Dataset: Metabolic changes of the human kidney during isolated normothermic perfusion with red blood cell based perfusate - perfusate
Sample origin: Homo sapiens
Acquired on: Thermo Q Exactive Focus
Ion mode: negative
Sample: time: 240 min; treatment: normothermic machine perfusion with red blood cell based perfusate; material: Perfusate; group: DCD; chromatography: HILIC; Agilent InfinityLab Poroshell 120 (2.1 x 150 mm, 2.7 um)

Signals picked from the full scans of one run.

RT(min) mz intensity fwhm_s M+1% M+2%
11.56 387.080 2.9e5 7 11 -
11.57 175.061 7.9e5 12 - -
11.57 121.031 3.3e5 311 - -
11.57 194.906 1.1e6 11 - -
11.58 366.044 5.1e5 9 11 -
11.58 373.065 3.2e5 5 12 -
11.59 96.969 4.7e6 13 - -
11.59 180.900 6.6e5 4 - -
11.59 196.895 6.1e5 4 - -
11.59 78.959 4.1e5 6 - -
11.64 235.973 3.5e5 6 - -
11.64 174.892 5.3e5 1 - -
11.65 272.924 9.2e5 25 - -
11.66 78.958 1.6e6 3 - -
11.67 88.988 2.4e6 14 - -
11.67 80.974 1.7e6 6 - -
11.68 272.933 2.1e6 10 - -
11.68 448.897 1.1e6 9 - -
11.68 465.068 5.0e5 5 - -
11.68 147.030 4.4e5 13 - -
11.69 174.894 1.8e6 6 - -
11.69 290.897 1.0e6 20 - -
11.69 464.036 7.2e5 21 - -
11.69 533.067 5.3e5 12 - -
11.69 467.047 3.4e5 8 - -
11.70 462.042 3.5e6 28 - -
11.70 291.083 8.6e5 16 - -
11.70 583.974 8.2e5 20 - -
11.70 291.895 7.4e5 18 - -
11.70 292.892 4.1e5 17 - -
11.70 78.958 2.0e6 3 - -
11.71 174.907 4.3e5 9 - -
11.71 175.005 4.3e5 5 - -
11.71 175.020 1.6e6 6 - -
11.71 638.005 1.3e6 19 - -
11.71 256.947 4.3e5 20 - -
11.72 407.838 9.4e5 15 - -
11.72 203.415 8.7e5 13 - -
11.72 374.866 4.7e5 16 - -
11.72 907.350 4.9e5 10 - -
11.73 176.960 1.2e7 19 2 -
11.73 78.958 2.3e6 4 - -
11.73 432.903 5.3e5 14 - -
11.73 408.835 4.0e5 12 - -
11.73 759.934 3.6e5 17 - -
11.73 703.348 2.9e5 10 - -
11.74 191.019 6.4e6 18 - -
11.74 702.846 6.2e6 11 9 4
11.74 80.974 2.3e6 3 - -
11.74 731.390 6.5e5 11 - -
11.74 583.801 4.6e5 6 33 -
11.74 350.920 3.2e8 16 2 2
11.74 526.884 4.4e7 14 4 4
11.74 790.826 1.8e6 11 - -
11.74 256.938 1.1e6 12 - -
11.74 614.865 1.0e6 10 18 -
11.74 460.860 3.9e5 5 - -
11.74 372.890 3.2e5 11 - -
11.74 554.843 3.0e5 9 - -
11.74 173.281 2.9e5 14 - -
11.75 878.806 1.6e6 11 15 -
11.75 406.840 8.8e5 15 - -
11.75 200.953 7.3e5 20 - -
11.75 726.791 7.1e5 15 - -
11.75 372.879 5.1e5 7 - -
11.75 185.941 4.4e5 12 - -
11.75 582.803 3.1e5 13 - -
11.75 174.956 9.6e8 19 1 -
11.75 156.946 1.5e8 19 1 1
11.75 819.371 6.6e5 11 22 -
11.75 643.410 3.1e5 14 - -
11.76 80.974 2.5e6 6 - -
11.76 73.029 7.9e5 8 - -
11.76 202.916 7.7e5 12 - -
11.76 887.319 5.5e5 7 - -
11.77 203.914 4.0e5 7 - -
11.77 138.935 3.9e5 14 - -
11.78 76.979 2.8e5 6 - -
11.78 799.339 3.0e5 10 - -
11.79 78.958 2.4e6 7 - -
11.79 548.866 8.3e5 20 - -
11.79 73.029 7.2e5 3 - -
11.79 351.091 4.4e5 12 - -
11.80 350.739 4.4e5 9 - -
11.81 550.829 6.0e5 15 - -
11.81 966.785 4.2e5 10 - -
11.81 791.327 3.3e5 9 - -
11.81 426.020 3.1e5 16 - -
11.81 351.102 3.0e5 6 - -
11.81 175.018 2.3e6 14 - -
11.82 192.023 4.8e5 17 - -
11.82 275.882 4.7e5 29 - -
11.83 174.893 2.1e6 6 - -
11.83 392.876 2.8e6 22 - -
11.83 78.958 2.3e6 8 - -
11.83 444.031 1.5e6 20 - -
11.83 350.749 3.7e5 12 - -
11.83 394.836 3.2e5 9 - -
11.84 78.959 1.5e6 3 - -
11.84 358.905 6.2e5 16 - -
11.84 174.899 3.6e5 7 - -
11.84 284.897 5.7e5 16 - -
11.84 156.999 3.1e5 5 - -
11.85 234.923 1.8e6 21 - -
11.85 372.902 1.7e6 25 - -
11.85 450.875 3.7e5 14 - -
11.86 252.934 7.8e5 20 - -
11.86 175.005 3.4e5 13 - -
11.87 463.044 5.1e5 29 - -
11.89 332.910 3.9e5 18 - -
11.90 274.882 3.6e6 34 - -
11.90 78.958 1.9e6 3 - -
11.93 80.975 1.4e6 10 - -
11.93 73.029 7.4e5 11 - -
11.94 78.958 1.3e6 5 - -
11.98 78.958 1.2e6 5 - -
11.99 175.017 1.1e6 4 - -
11.99 156.998 3.1e5 5 - -
12.00 174.896 7.2e5 1 - -
12.04 78.958 9.5e5 7 - -
12.09 305.875 4.3e5 16 - -
12.11 80.975 7.5e5 8 - -
12.12 564.840 1.5e6 15 5 -
12.13 239.016 9.2e5 13 - -
12.13 78.958 8.5e5 8 - -
12.15 602.795 3.3e5 14 - -
12.17 388.876 6.0e6 17 3 7
12.17 175.019 6.8e5 5 - -
12.19 214.910 1.1e6 17 - -
12.20 212.912 1.7e7 17 - -
12.20 272.933 3.1e6 17 3 -
12.20 310.889 2.3e6 13 - -
12.20 426.832 1.2e6 14 - -
12.20 78.958 7.4e5 5 - -
12.20 444.076 4.1e5 15 18 -
12.20 499.998 3.5e5 15 - -
12.20 115.007 3.0e5 4 - -
12.20 308.900 8.8e5 17 - -
12.25 87.009 5.7e5 17 - -
12.25 115.007 2.8e5 3 - -
12.25 80.975 5.3e5 2 - -
12.27 156.990 2.8e7 18 4 8
12.27 158.970 6.9e5 15 - -
12.27 142.975 3.7e5 16 - -
12.27 254.967 3.0e5 13 - -
12.27 78.958 7.0e5 7 - -
12.27 175.018 5.7e5 4 - -
12.27 312.887 2.9e5 13 - -
12.28 137.996 6.9e5 16 - -
12.29 89.024 9.1e5 44 - -
12.30 175.020 4.2e5 3 - -
12.32 448.814 3.4e5 5 - -
12.33 73.029 7.9e5 44 7 -
12.34 191.019 5.0e6 5 6 -
12.34 291.083 2.4e6 2 10 2
12.34 288.072 1.3e6 3 13 -
12.34 548.866 4.0e5 6 - -
12.34 165.019 1.9e6 9 8 -
12.34 410.858 1.5e6 6 - -
12.35 175.060 7.5e5 4 9 -
12.35 147.030 3.5e5 5 - -
12.35 239.016 1.2e6 2 5 -
12.35 121.029 4.5e5 13 10 -
12.36 294.915 4.8e6 7 - -
12.36 570.848 2.8e5 7 - -
12.36 372.902 5.8e6 10 3 3
12.36 432.840 9.0e5 6 - -
12.36 196.983 6.4e5 8 - -
12.36 292.926 6.3e5 16 - -
12.36 296.913 3.2e5 7 - -
12.37 514.843 3.2e5 6 - -
12.38 238.994 1.6e6 9 8 -
12.38 316.897 8.0e5 8 - -
12.39 262.955 6.2e5 9 9 -
12.39 78.958 6.0e5 6 - -
12.39 141.062 5.5e5 2 - -
12.39 198.943 5.3e5 39 - -
12.39 120.038 8.1e5 29 - -
12.39 398.900 3.2e5 10 - -
12.40 484.024 4.1e5 51 - -
12.40 344.958 3.3e5 11 - -
12.41 394.884 3.8e6 34 - -
12.41 320.996 1.1e6 12 - -
12.41 376.918 1.1e6 9 6 -
12.41 458.922 4.3e5 9 - -
12.41 278.986 7.0e5 11 10 9
12.42 196.938 4.7e7 39 - -
12.42 256.959 9.9e6 39 - -
12.42 360.988 4.3e5 11 15 -
12.43 78.958 5.0e5 8 - -
12.43 140.971 7.6e5 4 - -
12.43 78.959 3.0e5 2 - -
12.45 141.061 8.2e5 3 - -
12.46 141.063 7.2e5 2 - -
12.46 120.038 7.1e5 2 - -
12.46 257.963 3.8e5 35 - -
12.47 403.000 4.9e5 11 15 -
12.48 120.038 8.1e5 2 - -
12.49 416.866 2.9e6 28 - -
12.49 498.869 1.2e6 24 7 -
12.49 141.061 9.2e5 2 - -
12.49 636.793 2.9e5 20 - -
12.50 428.103 1.4e6 34 - -
12.50 87.009 9.1e5 25 - -
12.50 197.942 5.6e5 38 - -
12.50 602.854 3.1e5 15 - -
12.51 89.024 1.1e6 435 - -
12.51 141.063 9.7e5 4 - -
12.52 194.906 1.6e6 23 - -
12.52 78.958 5.0e5 7 - -
12.52 280.945 4.1e5 27 - -
12.52 443.951 3.0e5 14 - -
12.52 140.972 9.8e5 5 - -
12.54 120.038 7.9e5 3 - -
12.54 78.958 4.5e5 6 - -
12.54 510.106 3.1e5 22 - -
12.54 142.020 1.8e7 27 19 -
12.54 387.026 6.5e6 15 - -
12.54 382.926 2.5e6 21 - -
12.54 546.932 1.0e6 14 - -
12.54 524.951 9.9e5 15 - -
12.54 279.945 9.2e5 27 - -
12.54 361.948 4.6e5 20 40 -
12.54 346.018 4.4e5 14 - -
12.54 100.010 2.9e5 33 - -
12.55 464.930 2.1e6 15 8 -
12.55 172.958 1.6e6 14 - -
12.55 117.929 5.1e5 16 - -
12.55 291.007 4.9e5 18 - -
12.55 450.979 4.3e5 17 - -
12.55 520.851 4.0e5 17 - -
12.55 628.935 4.5e5 13 17 -
12.56 278.941 2.8e7 29 - -
12.56 360.944 8.3e6 22 - -
12.56 345.015 4.6e6 17 - -
12.56 442.948 3.6e6 17 - -
12.56 469.029 1.7e6 14 13 -
12.56 410.987 1.7e6 17 - -
12.56 427.018 1.4e6 15 - -
12.56 388.029 7.2e5 14 23 -
12.56 209.004 6.8e5 22 - -
12.56 551.032 5.1e5 11 21 -
12.56 532.087 3.5e5 22 - -
12.56 143.991 3.2e5 16 - -
12.56 141.017 4.0e8 27 - -
12.56 223.020 4.9e7 22 7 1
12.56 305.023 2.2e7 17 8 2
12.56 127.001 4.1e6 28 4 -
12.56 154.062 6.1e5 29 - -
12.56 580.872 6.0e5 17 - -
12.56 574.993 4.7e5 14 - -
12.56 156.997 4.0e5 13 - -
12.56 258.986 3.9e5 32 - -
12.56 154.947 3.1e5 11 - -
12.57 122.022 2.1e6 30 - -
12.57 182.012 7.1e5 27 - -
12.58 120.038 7.7e5 4 - -
12.58 232.979 3.0e5 12 - -
12.59 116.928 4.5e6 16 - -
12.59 492.990 7.3e5 14 15 -
12.59 486.912 4.0e5 14 - -
12.60 101.981 7.2e5 16 - -
12.60 224.999 4.2e5 29 - -
12.60 264.926 4.0e5 28 - -
12.60 133.051 3.9e5 34 - -
12.60 166.993 2.8e5 29 - -
12.60 263.012 8.6e6 21 6 -
12.60 246.981 5.0e6 26 - -
12.60 141.063 9.0e5 4 - -
12.60 368.976 7.5e5 19 - -
12.60 144.975 4.1e5 46 - -
12.61 155.032 4.3e5 24 - -
12.61 151.026 2.9e5 33 - -
12.62 78.958 4.2e5 6 - -
12.62 300.923 3.9e6 28 - -
12.62 286.973 1.1e6 24 - -
12.63 450.084 9.1e5 24 - -
12.63 509.021 4.0e5 13 16 -
12.63 328.984 2.5e6 20 - -
12.63 140.972 9.8e5 4 - -
12.63 340.915 6.0e5 27 - -
12.64 181.009 1.7e7 29 - -
12.64 99.006 1.1e7 36 - -
12.65 141.061 9.1e5 2 - -
12.67 142.996 2.4e6 35 - -
12.67 404.908 5.4e5 21 - -
12.67 121.031 4.6e5 91 - -
12.67 352.945 3.8e5 20 - -
12.69 270.942 4.9e5 24 - -
12.69 78.958 3.8e5 6 - -
12.70 140.973 8.2e5 2 - -
12.70 141.063 7.8e5 3 - -
12.70 158.939 6.4e5 26 - -
12.71 140.971 6.9e5 1 - -
12.75 302.902 3.5e5 32 - -
12.76 204.970 1.7e6 30 - -
12.76 78.958 3.5e5 2 - -
12.76 176.983 9.7e5 42 - -
12.77 368.081 1.1e6 42 - -
12.77 258.913 1.1e6 33 - -
12.77 146.966 1.1e6 34 - -
12.78 236.931 6.8e5 39 - -
12.78 280.921 2.9e5 17 - -
12.81 78.958 4.2e5 8 - -
12.82 218.920 4.2e5 38 - -
12.82 162.960 4.6e5 20 - -
12.83 141.060 4.9e5 1 - -
12.84 100.985 1.0e6 52 - -
12.88 78.958 3.7e5 3 - -
12.89 175.018 2.8e5 7 - -
12.90 146.045 7.3e5 22 - -
12.90 140.972 3.5e5 7 - -
12.91 141.063 3.0e5 5 - -
12.93 141.061 3.7e5 3 - -
12.94 78.958 3.6e5 7 - -
12.95 147.029 3.3e5 15 - -
12.97 175.060 9.1e5 12 11 -
12.97 289.104 2.8e5 7 - -
12.99 165.019 2.3e6 27 - -
12.99 121.029 4.4e5 19 - -
13.00 315.041 3.3e5 11 13 -
13.00 174.895 2.9e5 7 - -
13.02 288.072 1.9e6 11 11 2
13.03 191.019 4.2e6 26 7 -
13.03 291.083 2.5e6 9 10 2
13.05 175.018 3.0e5 6 - -
13.10 174.894 3.0e5 10 - -
13.11 78.958 3.2e5 13 - -
13.16 78.958 3.3e5 7 - -
13.28 129.019 2.8e5 374 - -
13.32 78.958 3.2e5 12 - -
13.42 78.958 3.0e5 11 - -
13.43 462.042 9.4e5 278 - -
13.45 350.920 8.0e6 168 - -
13.55 78.958 2.8e5 3 - -
13.61 78.958 2.9e5 2 - -
13.66 121.031 4.5e5 39 - -
13.68 526.884 2.8e5 159 - -
13.84 121.031 4.1e5 4 - -
15.68 392.876 3.6e5 296 - -
16.01 184.136 1.3e6 23 7 -
16.30 145.098 1.3e6 35 - -
16.33 173.009 8.5e5 386 - -
17.32 120.038 9.4e5 495 - -
17.32 87.009 6.6e5 470 - -
17.98 119.035 2.0e7 816 - -
18.40 275.882 3.3e5 348 - -
18.43 121.031 6.0e5 416 - -
18.46 227.005 1.1e6 357 - -
18.46 156.001 4.4e5 557 - -
18.49 274.882 3.2e6 354 - -
18.60 155.002 8.6e6 610 - -
18.67 352.858 3.2e5 50 - -
18.75 312.900 4.4e5 58 - -
18.78 234.923 2.6e6 61 - -
18.78 252.934 2.3e6 65 - -
18.78 166.983 2.2e6 430 - -
18.78 112.985 6.4e5 537 - -
18.89 343.994 3.2e5 54 - -
18.92 330.911 8.2e5 56 - -
18.93 347.102 1.4e6 455 9 6
19.12 194.906 8.0e6 116 - -
19.12 284.919 3.0e5 80 - -
19.13 315.041 1.1e6 61 - -
19.16 196.903 3.5e5 81 - -
19.24 195.905 1.3e6 94 - -
19.30 192.911 4.0e5 85 - -
19.31 291.083 1.1e6 54 10 2
19.31 272.883 6.8e5 85 - -
19.36 288.073 2.5e6 63 - -
19.50 289.104 3.1e5 58 13 -
19.71 166.054 3.4e6 519 - -
19.88 286.078 7.9e6 281 - -
19.88 247.990 4.6e5 75 - -
20.18 287.081 6.7e5 157 - -
20.22 235.953 1.1e6 125 - -
20.35 172.958 1.1e6 217 - -
20.55 94.980 4.6e6 479 - -
21.05 115.007 7.0e5 94 - -
21.35 115.007 7.6e5 13 - -
21.63 115.007 8.7e5 19 - -
21.81 115.007 8.9e5 7 - -
22.25 115.007 9.5e5 27 - -
22.47 116.928 2.2e6 252 - -
22.50 186.103 1.7e6 206 - -
22.50 135.971 4.5e5 181 - -
22.71 133.077 3.8e5 153 8 -
22.72 138.013 4.2e5 180 7 -
22.72 149.108 3.2e5 105 - -
22.74 73.029 8.5e5 617 - -
22.75 158.072 6.4e5 187 - -
22.75 117.004 4.0e5 140 - -
22.78 213.078 5.2e5 229 - -
22.78 149.072 3.9e5 140 9 -
22.88 182.093 7.6e5 115 9 -
22.93 109.041 3.6e5 163 - -
22.94 212.075 5.0e6 248 - -
22.95 163.087 4.4e5 141 - -
22.96 256.236 4.5e5 141 - -
22.97 115.007 1.1e6 45 - -
